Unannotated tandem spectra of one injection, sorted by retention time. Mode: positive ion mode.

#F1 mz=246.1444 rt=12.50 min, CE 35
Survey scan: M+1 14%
{"data": [[146.9738, 100], [229.1645, 75], [228.0416, 19], [211.1636, 10], [130.0547, 7]]}

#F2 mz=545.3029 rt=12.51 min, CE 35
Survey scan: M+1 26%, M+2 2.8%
{"data": [[528.3771, 100], [399.3126, 45], [417.4385, 30], [253.1285, 22], [527.5675, 21], [270.2144, 21], [510.2769, 20], [382.3528, 16], [511.3165, 13], [371.3122, 12], [500.5460, 11], [258.1760, 11], [415.3095, 11], [526.4284, 7], [276.1874, 5], [240.1356, 4], [529.3797, 4], [451.4187, 3]]}

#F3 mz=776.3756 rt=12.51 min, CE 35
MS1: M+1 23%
{"data": [[643.3817, 100], [758.4758, 55], [458.3259, 54], [759.4558, 47], [626.4182, 45], [661.4310, 32], [418.3506, 29], [625.4278, 27], [515.3969, 26], [608.4061, 22], [547.2373, 19], [497.2310, 17], [359.2750, 17], [396.2636, 11], [529.2410, 10], [732.2968, 10], [385.3268, 10], [414.2875, 9]]}

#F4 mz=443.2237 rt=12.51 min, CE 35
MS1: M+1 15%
{"data": [[244.0572, 100], [433.2841, 4], [306.1797, 3], [137.9810, 3], [424.5151, 3], [227.1463, 2]]}

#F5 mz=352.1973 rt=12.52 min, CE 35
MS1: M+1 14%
{"data": [[155.9789, 100], [334.2744, 19], [109.9373, 9], [342.8650, 4], [343.9124, 3], [197.0532, 2], [253.1797, 2]]}

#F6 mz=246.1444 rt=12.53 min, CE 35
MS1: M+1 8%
{"data": [[146.9383, 100], [229.1523, 71], [228.0096, 17], [211.0195, 11], [129.9318, 5]]}

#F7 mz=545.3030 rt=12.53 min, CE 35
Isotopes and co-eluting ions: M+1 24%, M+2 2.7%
{"data": [[528.3859, 100], [399.3279, 41], [417.3238, 29], [527.5318, 22], [270.2903, 20], [253.1827, 19], [510.3071, 16], [382.2781, 14], [415.2697, 13], [500.4457, 13], [511.3514, 12], [258.1873, 12], [371.3321, 10], [526.3898, 7], [398.3688, 5], [276.1711, 5], [365.2786, 3], [288.2498, 3]]}

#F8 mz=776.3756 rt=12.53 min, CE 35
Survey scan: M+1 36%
{"data": [[643.3904, 100], [458.3264, 63], [758.3674, 58], [759.4011, 57], [626.4908, 54], [661.4376, 36], [625.4547, 31], [418.2548, 24], [547.2904, 21], [515.4543, 20], [359.2818, 20], [608.4977, 16], [396.1658, 14], [497.4138, 12], [741.4520, 11], [732.4483, 10], [341.3619, 9], [385.3367, 9]]}

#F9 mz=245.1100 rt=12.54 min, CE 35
{"data": [[227.0516, 100], [148.0215, 94], [199.0892, 22], [69.9432, 16], [236.0837, 8], [115.9124, 6], [147.0714, 6], [129.9271, 5], [201.2375, 4], [212.9805, 3], [225.9456, 3], [183.0872, 3], [217.1606, 2]]}

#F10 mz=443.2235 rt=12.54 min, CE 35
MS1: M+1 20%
{"data": [[244.1165, 100], [424.2371, 4], [425.2714, 4], [433.7346, 3], [138.0720, 2]]}

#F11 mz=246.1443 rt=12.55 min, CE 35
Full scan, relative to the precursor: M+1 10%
{"data": [[147.0095, 100], [229.0697, 77], [228.0165, 16], [211.0545, 12], [129.9624, 7]]}

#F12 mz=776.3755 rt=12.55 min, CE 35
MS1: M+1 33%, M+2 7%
{"data": [[643.5262, 100], [458.3176, 54], [759.4553, 54], [626.4661, 53], [758.4985, 46], [661.4705, 29], [515.3295, 26], [418.3292, 23], [547.3677, 20], [625.4489, 20], [396.2078, 17], [608.4644, 15], [741.4595, 13], [732.5157, 11], [529.3367, 10], [359.2275, 8], [757.7080, 8], [497.4017, 8]]}

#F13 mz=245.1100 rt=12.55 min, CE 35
{"data": [[227.0431, 100], [147.9635, 85], [199.1277, 19], [130.0984, 5], [116.0598, 5], [213.0690, 4], [186.1574, 3], [232.9596, 2], [228.1532, 2]]}

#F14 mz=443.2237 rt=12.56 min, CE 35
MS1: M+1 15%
{"data": [[244.1115, 100], [433.5265, 4], [425.2735, 4], [424.1555, 3], [306.2202, 3]]}

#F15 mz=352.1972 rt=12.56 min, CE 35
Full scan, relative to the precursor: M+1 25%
{"data": [[155.9730, 100], [334.2831, 19], [110.0035, 10], [343.0357, 8], [343.7412, 4], [197.0367, 3], [316.0589, 2]]}

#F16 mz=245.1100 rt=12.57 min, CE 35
{"data": [[147.9669, 100], [227.0911, 97], [199.0560, 20], [69.9146, 15], [130.0407, 5], [236.2937, 5], [115.9181, 4], [185.2289, 4], [213.1159, 4], [202.1093, 2]]}

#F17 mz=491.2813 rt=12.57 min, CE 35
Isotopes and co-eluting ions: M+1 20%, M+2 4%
{"data": [[473.3287, 100], [248.2017, 56], [472.5451, 46], [249.2232, 22], [455.3383, 22], [230.0545, 22], [456.3993, 18], [429.1567, 16], [372.3598, 16], [481.9416, 13], [362.0297, 12], [344.1813, 12], [242.2184, 11], [246.2522, 10], [482.7248, 9], [243.2879, 9], [402.0931, 9], [397.8212, 8]]}

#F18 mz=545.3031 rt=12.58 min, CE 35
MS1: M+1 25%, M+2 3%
{"data": [[528.3964, 100], [399.2448, 49], [529.3755, 24], [253.1821, 22], [417.3616, 22], [270.2601, 20], [510.3817, 19], [511.3340, 18], [527.5505, 16], [382.3262, 14], [371.3365, 12], [415.3448, 12], [258.0664, 12], [400.3458, 10], [500.4695, 10], [418.4150, 4], [276.2384, 4], [271.3383, 4]]}

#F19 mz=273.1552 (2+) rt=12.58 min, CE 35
{"data": [[264.4595, 100], [258.0782, 59], [399.2793, 45], [253.2439, 42], [432.3961, 33], [250.4566, 21], [211.1748, 14], [255.5306, 13], [147.0412, 12], [347.2035, 11], [240.0967, 10], [241.3811, 7], [414.3607, 5], [442.3081, 4], [199.0564, 4], [316.3920, 4], [129.9487, 3], [372.7365, 3]]}

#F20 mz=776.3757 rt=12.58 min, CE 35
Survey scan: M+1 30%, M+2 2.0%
{"data": [[643.3792, 100], [759.4833, 97], [644.4865, 76], [626.3588, 57], [760.4733, 50], [458.3373, 49], [627.3862, 37], [758.3979, 33], [459.3215, 33], [661.5256, 33], [515.3654, 28], [547.2969, 21], [625.4229, 20], [418.2597, 19], [741.5261, 14], [359.3138, 14], [548.2317, 14], [516.4175, 14]]}

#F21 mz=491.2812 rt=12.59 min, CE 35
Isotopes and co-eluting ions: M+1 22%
{"data": [[473.3389, 100], [248.2271, 47], [455.0979, 43], [472.3553, 32], [474.3223, 31], [456.3434, 26], [482.5656, 24], [372.3821, 20], [371.1714, 18], [249.1217, 17], [216.1069, 12], [242.1693, 12], [213.1070, 9], [343.8038, 9], [341.3187, 8], [344.9295, 8], [363.2223, 7], [243.0904, 7]]}

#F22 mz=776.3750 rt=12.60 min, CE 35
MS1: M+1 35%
{"data": [[643.3955, 100], [759.4089, 63], [458.3213, 55], [626.4315, 51], [758.4177, 39], [644.4283, 34], [760.4990, 29], [661.3931, 22], [547.1441, 21], [627.4742, 20], [418.2638, 20], [396.1454, 19], [625.5526, 19], [515.3304, 19], [459.3260, 16], [608.4233, 16], [662.5369, 10], [359.2529, 10]]}

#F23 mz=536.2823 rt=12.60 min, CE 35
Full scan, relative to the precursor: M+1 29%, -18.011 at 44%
{"data": [[261.2185, 100], [390.3484, 90], [519.3233, 69], [518.4221, 61], [501.3941, 60], [276.2029, 51], [226.0643, 28], [502.4395, 27], [484.3577, 26], [244.0484, 26], [500.7609, 17], [437.3256, 12], [483.3783, 11], [389.1564, 11], [243.0760, 10], [473.4575, 9], [373.2762, 9], [340.2624, 9]]}

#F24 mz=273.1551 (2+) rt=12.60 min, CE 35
{"data": [[264.4055, 100], [258.0663, 51], [253.1257, 45], [399.4012, 39], [432.3001, 33], [250.5068, 17], [240.0150, 13], [255.6764, 13], [211.1416, 12], [347.3224, 10], [147.0039, 10], [241.3927, 8], [265.2347, 5], [316.1571, 5], [198.9474, 4], [414.4482, 4], [417.3960, 4], [259.1569, 3]]}

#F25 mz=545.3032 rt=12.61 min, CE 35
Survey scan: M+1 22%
{"data": [[528.3977, 100], [399.3323, 43], [529.3677, 30], [417.4428, 23], [270.2016, 22], [253.1632, 20], [510.4106, 18], [511.3163, 17], [527.5845, 15], [500.5038, 12], [382.3182, 12], [258.0696, 11], [371.4077, 11], [400.3076, 10], [415.2477, 10], [418.3539, 7], [271.3099, 5], [254.2934, 5]]}

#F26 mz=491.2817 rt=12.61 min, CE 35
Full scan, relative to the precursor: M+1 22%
{"data": [[473.3742, 100], [248.2163, 46], [482.3300, 35], [474.3510, 35], [472.5787, 32], [249.1960, 23], [456.3484, 20], [454.6505, 19], [372.2198, 18], [455.3560, 18], [344.1418, 17], [242.2696, 16], [243.0737, 16], [376.3246, 11], [378.3845, 11], [345.2300, 10], [371.2234, 9], [402.4304, 9]]}

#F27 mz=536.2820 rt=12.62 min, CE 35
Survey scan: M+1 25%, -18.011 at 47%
{"data": [[261.0869, 100], [390.3586, 96], [501.3095, 92], [519.4022, 82], [518.2609, 67], [276.2385, 59], [244.1073, 35], [502.3110, 30], [226.0538, 24], [373.2950, 20], [484.3787, 19], [372.2361, 19], [437.2672, 12], [243.2526, 12], [483.5579, 12], [227.0710, 12], [400.3484, 11], [500.2390, 10]]}

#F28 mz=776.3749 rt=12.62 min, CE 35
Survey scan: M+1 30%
{"data": [[643.3762, 100], [759.4776, 72], [626.4136, 59], [458.3549, 53], [644.5014, 50], [758.4921, 49], [760.4286, 33], [625.4476, 31], [515.3891, 30], [661.3193, 29], [547.2740, 25], [627.4462, 20], [418.2022, 20], [459.3608, 18], [396.2607, 17], [359.2576, 17], [608.2471, 16], [741.4611, 15]]}

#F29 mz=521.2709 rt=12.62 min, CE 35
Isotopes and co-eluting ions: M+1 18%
{"data": [[244.2221, 100], [226.2218, 22], [503.3416, 18], [487.4359, 15], [278.1902, 10], [504.3049, 10], [502.5076, 7], [341.2658, 7], [358.2044, 7], [369.2264, 5], [485.3453, 5], [370.2194, 5], [209.1534, 3], [512.3417, 3], [245.1982, 3], [513.0098, 3], [494.5848, 3], [375.3041, 3]]}

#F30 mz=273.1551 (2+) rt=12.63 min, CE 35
{"data": [[264.4315, 100], [258.0618, 62], [399.2684, 52], [253.2585, 48], [432.2725, 38], [250.3925, 20], [347.2699, 15], [255.5266, 14], [147.0276, 11], [240.0994, 9], [211.2017, 8], [199.0587, 7], [241.8304, 5], [414.4008, 4], [210.2271, 4], [265.3301, 4], [417.4759, 4], [362.3139, 3]]}

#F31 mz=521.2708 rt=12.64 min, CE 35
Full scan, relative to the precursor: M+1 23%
{"data": [[244.1602, 100], [226.1775, 29], [503.3141, 15], [504.4096, 14], [487.3256, 13], [278.2251, 11], [502.5154, 8], [341.3560, 7], [358.2885, 7], [369.2513, 7], [370.1724, 6], [486.3618, 5], [209.2513, 5], [485.2809, 4], [393.3652, 2], [305.2467, 2]]}

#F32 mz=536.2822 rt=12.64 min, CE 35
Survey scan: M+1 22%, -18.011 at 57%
{"data": [[261.1834, 100], [390.3795, 95], [519.4130, 70], [501.4002, 66], [518.2994, 62], [276.1822, 61], [244.1137, 31], [502.4549, 25], [225.9862, 22], [500.7734, 20], [484.3700, 15], [437.3223, 13], [372.2887, 13], [227.0729, 10], [243.0603, 10], [473.3950, 10], [389.1665, 9], [373.3151, 9]]}

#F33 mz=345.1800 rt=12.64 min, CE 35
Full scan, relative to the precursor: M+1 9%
{"data": [[328.2325, 100], [327.3721, 69], [310.0988, 64], [293.0412, 11], [311.1225, 9], [175.1373, 8], [292.0629, 5], [199.0588, 5], [229.1265, 4], [246.1376, 3], [147.0303, 3], [265.1051, 3], [244.1548, 2], [258.0335, 2], [283.1579, 2]]}

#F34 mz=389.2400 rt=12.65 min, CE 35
{"data": [[371.3176, 100], [380.3397, 36], [242.2238, 19], [319.1621, 14], [260.1895, 9], [344.2056, 8], [372.4054, 8], [290.3453, 6], [129.0598, 6], [302.0123, 5], [197.2006, 5], [230.1969, 5], [322.2123, 4], [354.3265, 4], [272.1303, 4], [359.2357, 3], [261.2724, 3], [353.3184, 3]]}

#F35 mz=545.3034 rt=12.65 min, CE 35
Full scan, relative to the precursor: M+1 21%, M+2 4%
{"data": [[528.3914, 100], [399.2637, 48], [529.4002, 32], [270.2442, 26], [417.3540, 25], [253.1438, 23], [510.3898, 16], [527.5850, 15], [511.3249, 15], [382.3008, 15], [415.3137, 14], [371.2870, 13], [500.3932, 11], [400.3681, 11], [258.1578, 11], [418.4057, 6], [254.2482, 5], [347.2764, 5]]}

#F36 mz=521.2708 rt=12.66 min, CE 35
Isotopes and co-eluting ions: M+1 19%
{"data": [[244.1639, 100], [226.2121, 25], [487.3248, 18], [504.3695, 13], [278.1323, 13], [503.3149, 13], [502.3093, 8], [486.5032, 6], [341.3773, 6], [358.3398, 6], [369.2636, 5], [209.1120, 3], [485.3646, 3], [370.0933, 2]]}

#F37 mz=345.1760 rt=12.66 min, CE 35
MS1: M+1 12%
{"data": [[328.2610, 100], [310.1374, 57], [327.2541, 50], [175.1427, 10], [293.1746, 8], [311.0549, 8], [229.1754, 5], [199.1659, 5], [147.0791, 5], [292.1055, 4], [244.2723, 4], [336.1570, 4], [309.1898, 4], [265.2546, 3], [326.2708, 3]]}

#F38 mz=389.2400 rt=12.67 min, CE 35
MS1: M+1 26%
{"data": [[371.2998, 100], [379.9822, 36], [242.1953, 15], [370.3573, 11], [344.3962, 11], [319.0831, 9], [260.2434, 8], [372.2886, 8], [290.2583, 7], [380.8703, 5], [129.1161, 5], [359.2836, 4], [353.4112, 3], [354.2247, 3], [197.2021, 3], [186.0354, 3], [230.2543, 2], [276.2547, 2]]}

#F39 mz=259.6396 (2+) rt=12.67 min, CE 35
{"data": [[250.5559, 100], [242.1213, 72], [371.2314, 55], [335.3017, 55], [405.2312, 50], [166.1177, 50], [353.2774, 46], [119.9475, 32], [251.1864, 31], [276.2253, 28], [147.0535, 28], [404.3203, 20], [128.9595, 20], [241.2591, 19], [387.3466, 17], [236.5640, 16], [231.1829, 16], [304.2115, 14]]}

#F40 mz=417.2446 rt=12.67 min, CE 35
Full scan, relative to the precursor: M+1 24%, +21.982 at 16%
{"data": [[399.3410, 100], [382.3213, 96], [175.1057, 65], [400.3519, 49], [270.2060, 20], [381.4207, 16], [243.1451, 14], [398.3296, 11], [407.6931, 11], [225.0210, 7], [157.0517, 6], [329.2970, 6], [271.2339, 5], [215.1590, 5], [380.4433, 5], [253.2211, 5], [242.1759, 5], [288.2428, 4]]}

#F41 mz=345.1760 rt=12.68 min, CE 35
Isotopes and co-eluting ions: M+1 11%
{"data": [[328.1708, 100], [327.2653, 60], [310.0877, 56], [293.0939, 10], [175.0251, 9], [229.0075, 7], [311.0771, 7], [146.9222, 6], [292.1687, 5], [244.2157, 4], [198.9123, 4], [265.1383, 3], [230.0189, 3], [129.9994, 3], [336.2289, 3]]}

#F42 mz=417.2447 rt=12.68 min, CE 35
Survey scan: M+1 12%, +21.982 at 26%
{"data": [[382.3418, 100], [399.2960, 90], [175.0936, 69], [400.3836, 48], [270.2077, 18], [381.3213, 15], [398.3220, 12], [243.2338, 7], [271.2816, 7], [288.3389, 6], [158.1268, 5], [157.1732, 5], [371.3026, 5], [408.3000, 4], [215.1332, 4], [338.1070, 4], [253.2034, 4], [372.0079, 3]]}

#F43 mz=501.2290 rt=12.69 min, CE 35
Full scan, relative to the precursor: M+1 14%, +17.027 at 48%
{"data": [[244.1157, 100], [483.3069, 93], [484.4067, 39], [482.5431, 17], [466.3379, 8], [465.3610, 5], [387.2903, 5], [272.2613, 5], [369.3911, 4], [354.3375, 4], [492.5108, 4], [258.1490, 4], [227.2007, 4], [301.2130, 3], [430.2281, 3], [289.2587, 3], [438.3771, 3], [319.1847, 3]]}

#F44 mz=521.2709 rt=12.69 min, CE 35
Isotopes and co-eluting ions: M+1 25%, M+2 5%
{"data": [[244.1413, 100], [226.1175, 24], [245.1742, 15], [504.4258, 14], [487.3290, 13], [278.0588, 11], [503.3978, 9], [341.2660, 7], [488.3720, 7], [358.2685, 6], [486.4678, 5], [227.2315, 5], [369.2529, 4], [505.3000, 4], [209.0903, 3], [342.2454, 2]]}

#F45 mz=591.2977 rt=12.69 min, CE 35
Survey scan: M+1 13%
{"data": [[573.3640, 100], [486.3801, 71], [357.2772, 29], [468.3115, 26], [572.4691, 15], [363.3480, 11], [555.3391, 11], [339.2799, 11], [574.4526, 10], [478.3458, 9], [473.3505, 7], [244.1096, 5], [556.3651, 5], [450.3416, 5], [226.2075, 5], [460.3134, 5], [451.2854, 4], [476.4180, 4]]}

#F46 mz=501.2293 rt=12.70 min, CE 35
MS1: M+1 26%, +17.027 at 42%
{"data": [[244.1830, 100], [483.1678, 81], [484.3621, 12], [465.2769, 4], [466.3430, 3], [492.8372, 3], [438.3068, 3], [272.2531, 2], [491.3591, 2], [227.0311, 2]]}

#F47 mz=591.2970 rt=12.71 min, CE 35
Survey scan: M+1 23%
{"data": [[573.2468, 100], [486.3457, 67], [357.2068, 27], [468.2757, 25], [555.3317, 14], [339.1535, 11], [363.2807, 9], [478.3765, 9], [574.3680, 8], [450.3557, 7], [556.3618, 6], [473.4094, 4], [451.4099, 4], [444.3806, 4], [460.3359, 4], [426.2487, 4], [476.3315, 4], [244.1374, 3]]}

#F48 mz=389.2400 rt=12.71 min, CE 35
{"data": [[371.1983, 100], [379.8294, 36], [242.1763, 13], [260.2286, 10], [344.3422, 10], [290.1747, 8], [372.2983, 7], [319.1265, 5], [338.2723, 4], [129.0235, 4], [272.1758, 4], [353.2981, 3], [354.2049, 3], [380.8181, 2], [359.2842, 2], [322.2953, 2], [357.1876, 2], [366.6750, 2]]}

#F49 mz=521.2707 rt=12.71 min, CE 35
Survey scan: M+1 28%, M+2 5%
{"data": [[244.1345, 100], [226.1145, 25], [504.3731, 16], [245.1739, 15], [487.3287, 14], [278.0790, 11], [503.4578, 9], [341.2007, 8], [369.1434, 5], [358.2568, 5], [505.2689, 5], [488.2879, 5], [227.1637, 4], [209.1418, 3], [486.3763, 3], [375.1240, 2]]}

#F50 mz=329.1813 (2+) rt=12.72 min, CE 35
{"data": [[443.3235, 100], [558.3392, 53], [215.0012, 40], [320.3204, 27], [444.3364, 19], [559.3871, 11], [187.1114, 9], [169.0393, 7], [244.2457, 6], [414.1884, 4], [372.4438, 4], [286.1018, 3], [216.1523, 3]]}

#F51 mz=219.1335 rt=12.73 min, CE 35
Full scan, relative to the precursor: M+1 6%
{"data": [[201.0415, 100], [71.9831, 9], [119.9982, 8], [190.8963, 2]]}

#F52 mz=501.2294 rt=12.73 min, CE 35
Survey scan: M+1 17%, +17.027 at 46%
{"data": [[244.2226, 100], [483.1399, 83], [484.3709, 8], [465.3490, 3], [227.1721, 2]]}

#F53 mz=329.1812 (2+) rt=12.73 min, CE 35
{"data": [[443.3542, 100], [558.3282, 57], [215.0276, 44], [320.3603, 28], [444.3408, 20], [559.4436, 14], [187.0400, 10], [168.9904, 7], [414.2581, 5], [244.2201, 5], [372.2947, 4], [216.1135, 3], [286.1719, 3], [312.2354, 2], [540.3655, 2]]}

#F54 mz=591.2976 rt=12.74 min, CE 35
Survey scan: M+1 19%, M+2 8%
{"data": [[573.3481, 100], [486.3702, 67], [357.2692, 24], [468.3144, 22], [363.1631, 19], [339.2381, 17], [478.3144, 13], [572.3604, 10], [574.3815, 9], [555.3359, 8], [556.3609, 4], [450.3729, 4], [460.3964, 4], [226.0675, 4], [451.3804, 4], [321.1934, 3], [444.2546, 3], [432.2411, 3]]}

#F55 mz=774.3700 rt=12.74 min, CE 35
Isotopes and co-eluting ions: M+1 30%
{"data": [[588.4033, 100], [756.3585, 8], [757.4245, 5], [544.3813, 4], [730.4847, 3], [570.4022, 2]]}

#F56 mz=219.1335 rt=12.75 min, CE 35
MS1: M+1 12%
{"data": [[201.0515, 100], [71.9693, 9], [119.9334, 8], [190.7494, 2]]}

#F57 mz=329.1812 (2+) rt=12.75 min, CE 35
{"data": [[443.3014, 100], [558.3743, 50], [215.0867, 42], [320.3319, 24], [444.3179, 20], [559.3945, 14], [187.1033, 8], [169.0257, 6], [244.2569, 5], [312.3581, 4], [216.1297, 4], [243.1611, 3], [217.2204, 3], [286.1889, 3], [372.3691, 3], [414.3097, 3], [540.3734, 2]]}

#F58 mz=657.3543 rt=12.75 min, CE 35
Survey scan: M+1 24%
{"data": [[444.3209, 100], [445.3203, 85], [443.3347, 51], [244.1590, 22], [641.4965, 22], [642.5316, 17], [245.2005, 16], [415.2646, 10], [416.2177, 8], [246.2117, 8], [640.7481, 6], [356.4277, 4], [414.2527, 4], [580.5214, 4], [343.1213, 3], [226.1043, 3], [286.0587, 3], [355.3614, 3]]}

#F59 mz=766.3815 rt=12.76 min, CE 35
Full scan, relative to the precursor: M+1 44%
{"data": [[312.2149, 100], [748.3796, 95], [524.4030, 66], [294.2823, 13], [506.3920, 8], [749.4468, 4], [730.5016, 3], [757.2092, 2], [507.4459, 2]]}

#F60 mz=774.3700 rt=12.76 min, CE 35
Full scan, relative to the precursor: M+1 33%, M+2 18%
{"data": [[588.4035, 100], [756.3401, 7], [757.5112, 5], [730.4651, 3], [544.3246, 3], [738.5043, 2]]}

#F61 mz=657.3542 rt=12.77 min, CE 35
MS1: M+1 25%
{"data": [[443.2971, 100], [244.1877, 23], [414.3112, 10], [640.5264, 7], [639.3819, 6], [226.1481, 5], [578.5273, 3], [396.1895, 3], [354.2372, 2], [315.1749, 2], [303.2272, 2], [426.2697, 2]]}

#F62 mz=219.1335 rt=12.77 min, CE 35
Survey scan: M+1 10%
{"data": [[201.0092, 100], [72.0167, 10], [120.0227, 8], [190.8291, 3]]}

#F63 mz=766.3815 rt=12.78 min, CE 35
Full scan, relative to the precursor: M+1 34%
{"data": [[312.2890, 100], [748.4672, 88], [524.4067, 60], [294.1874, 12], [506.3896, 11], [749.5148, 6], [507.4550, 4], [706.3371, 3], [277.3229, 2]]}

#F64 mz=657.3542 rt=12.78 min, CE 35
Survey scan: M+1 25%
{"data": [[444.3406, 100], [443.3315, 47], [445.3872, 25], [244.1515, 18], [641.3928, 11], [245.2104, 10], [415.2498, 8], [640.4110, 7], [414.2432, 6], [226.1990, 4], [642.5229, 4], [397.2405, 3], [416.3106, 2], [227.1334, 2], [355.3779, 2], [579.3915, 2]]}

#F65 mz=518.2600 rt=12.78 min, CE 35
{"data": [[403.3001, 100], [501.3777, 45], [500.3879, 36], [499.3799, 20], [303.1079, 18], [483.3319, 11], [175.0301, 10], [287.2204, 8], [258.1193, 6], [335.3196, 6], [482.2614, 5], [276.2631, 5], [509.5845, 4], [456.3566, 4], [285.0268, 4], [187.0174, 4], [269.1055, 3], [333.3567, 3]]}

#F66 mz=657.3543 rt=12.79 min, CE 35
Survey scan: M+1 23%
{"data": [[443.3191, 100], [244.2364, 23], [639.4300, 9], [414.2703, 8], [640.5179, 6], [226.1923, 4], [354.3369, 4], [426.3387, 3], [396.1587, 3], [578.4105, 2], [286.1037, 2], [303.2770, 2], [315.1785, 2]]}

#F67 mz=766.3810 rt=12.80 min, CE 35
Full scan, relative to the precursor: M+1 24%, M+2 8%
{"data": [[312.3210, 100], [748.4562, 90], [524.4358, 55], [294.2319, 10], [506.3536, 8], [277.1674, 4], [507.2910, 4], [749.4733, 3], [278.2591, 2]]}

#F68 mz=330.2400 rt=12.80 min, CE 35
{"data": [[312.2566, 100], [217.1185, 69], [215.0555, 61], [320.7061, 49], [243.1568, 44], [216.0559, 25], [187.1272, 15], [169.0092, 11], [295.3512, 10], [244.2447, 9], [199.1039, 6], [188.1289, 6], [130.1008, 5], [294.2953, 4], [245.2241, 3], [170.0968, 3], [181.2101, 3], [286.2567, 2]]}

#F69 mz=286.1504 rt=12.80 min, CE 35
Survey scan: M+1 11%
{"data": [[268.1593, 100], [269.1277, 91], [252.0706, 65], [241.1809, 31], [226.0938, 31], [251.0852, 30], [154.0144, 15], [157.1193, 15], [208.1533, 12], [115.9651, 11], [227.1095, 10], [240.1556, 10], [111.8713, 9], [224.1177, 7], [277.1003, 6], [244.1161, 4], [140.0599, 3], [198.0879, 3]]}

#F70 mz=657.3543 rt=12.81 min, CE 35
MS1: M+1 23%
{"data": [[444.3242, 100], [443.3141, 42], [445.3020, 39], [244.1500, 19], [641.4102, 16], [245.1513, 14], [642.5050, 9], [415.3165, 7], [640.3082, 6], [355.3879, 5], [414.2364, 5], [227.2439, 5], [416.2906, 4], [226.1979, 4], [246.2691, 3], [356.3207, 3], [623.3539, 2]]}

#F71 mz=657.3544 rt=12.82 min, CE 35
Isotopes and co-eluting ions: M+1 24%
{"data": [[443.2856, 100], [244.1690, 19], [414.2123, 10], [639.4093, 7], [640.4517, 7], [226.0803, 6], [355.3707, 3], [215.0189, 2], [558.1931, 2], [286.1053, 2], [354.3289, 2], [578.5639, 2]]}

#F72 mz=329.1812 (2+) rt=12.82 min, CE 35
{"data": [[443.3322, 100], [558.3471, 60], [215.0074, 38], [320.2399, 23], [186.9990, 8], [244.1718, 6], [169.0233, 4], [540.4312, 4], [414.3243, 4], [559.4610, 3], [372.3098, 3], [444.3250, 3], [460.3661, 2]]}

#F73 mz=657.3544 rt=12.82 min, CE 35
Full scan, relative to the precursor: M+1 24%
{"data": [[443.3087, 100], [444.3192, 26], [244.1863, 21], [414.2189, 9], [640.4187, 8], [639.4217, 5], [226.1374, 5], [245.2623, 3], [641.5023, 3], [286.1975, 3], [396.1838, 3], [415.3146, 3], [355.2391, 3], [354.2634, 2]]}

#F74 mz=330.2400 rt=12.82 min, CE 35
{"data": [[312.2727, 100], [217.1605, 79], [215.0454, 41], [243.2097, 39], [320.6552, 33], [216.0678, 18], [199.1770, 11], [187.0299, 7], [321.3370, 7], [266.2596, 5], [244.2583, 5], [153.0885, 5], [154.1052, 5], [295.2867, 4], [130.0540, 4], [169.0878, 4], [313.2843, 4], [294.2137, 4]]}

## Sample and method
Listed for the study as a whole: food metagenome, blank sample
Instrument: LTQ-FT (Thermo Fisher Scientific)
Sample: food: Natto; organism: food metagenome
Title: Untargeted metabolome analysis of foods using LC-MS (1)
